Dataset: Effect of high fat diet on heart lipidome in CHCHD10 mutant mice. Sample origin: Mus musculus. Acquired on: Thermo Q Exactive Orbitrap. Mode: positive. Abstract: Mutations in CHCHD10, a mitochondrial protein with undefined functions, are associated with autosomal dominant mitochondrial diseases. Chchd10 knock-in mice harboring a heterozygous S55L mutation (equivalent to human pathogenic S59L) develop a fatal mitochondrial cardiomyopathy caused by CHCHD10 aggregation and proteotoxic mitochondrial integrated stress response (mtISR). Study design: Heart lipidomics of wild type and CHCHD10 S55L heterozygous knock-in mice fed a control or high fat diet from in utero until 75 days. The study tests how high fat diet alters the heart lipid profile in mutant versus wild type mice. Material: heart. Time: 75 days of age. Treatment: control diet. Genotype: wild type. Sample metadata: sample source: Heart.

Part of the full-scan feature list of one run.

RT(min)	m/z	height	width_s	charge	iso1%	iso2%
15.83	732.5425	5.7e5	9	-	-	-
15.85	790.5381	5.6e6	10	1	47	-
15.85	836.5971	2.3e6	7	-	-	-
15.85	896.5328	1.8e6	3	-	-	-
15.87	829.0552	1.9e6	5	-	-	-
15.89	462.1462	2.2e6	12	-	-	-
15.94	445.1196	2.3e6	10	-	-	-
15.98	791.5761	2.3e6	17	-	-	-
16.02	790.5780	2.2e6	10	-	-	-
16.06	742.5616	6.0e6	10	1	54	-
16.06	569.5407	1.9e6	5	-	-	-
16.12	764.5570	2.2e6	17	-	-	-
16.16	771.5708	2.7e6	17	-	-	-
16.17	765.5228	3.2e6	16	1	34	-
16.19	930.5931	4.7e6	10	-	-	-
16.19	933.5435	2.3e6	10	-	-	-
16.19	829.0545	1.2e6	8	-	-	-
16.19	922.5798	1.1e6	9	-	-	-
16.19	762.5013	1.1e6	9	-	-	-
16.19	908.6147	9.5e5	7	-	-	-
16.21	831.5602	1.9e6	16	-	-	-
16.21	904.5880	1.4e6	9	-	-	-
16.21	372.3185	9.1e5	33	-	-	-
16.21	745.5542	6.2e5	7	-	-	-
16.23	870.5369	4.9e6	13	1	52	-
16.23	841.5577	1.8e6	16	2	52	-
16.23	846.5309	1.7e6	13	1	50	-
16.23	627.5354	1.3e6	10	1	61	-
16.23	391.2839	7.7e5	17	-	-	-
16.23	798.5965	6.5e5	7	-	-	-
16.23	778.5387	5.9e5	13	-	-	-
16.25	814.5365	2.3e6	17	1	50	-
16.25	884.6112	1.7e6	12	1	53	-
16.25	913.5250	1.4e6	8	1	55	-
16.25	658.5259	1.1e6	9	1	58	-
16.25	939.5404	1.0e6	5	-	-	-
16.25	896.5332	1.0e6	8	-	-	-
16.25	776.5817	7.2e5	5	-	-	-
16.25	781.5558	6.4e5	14	-	-	-
16.27	778.5742	5.8e6	12	1	51	-
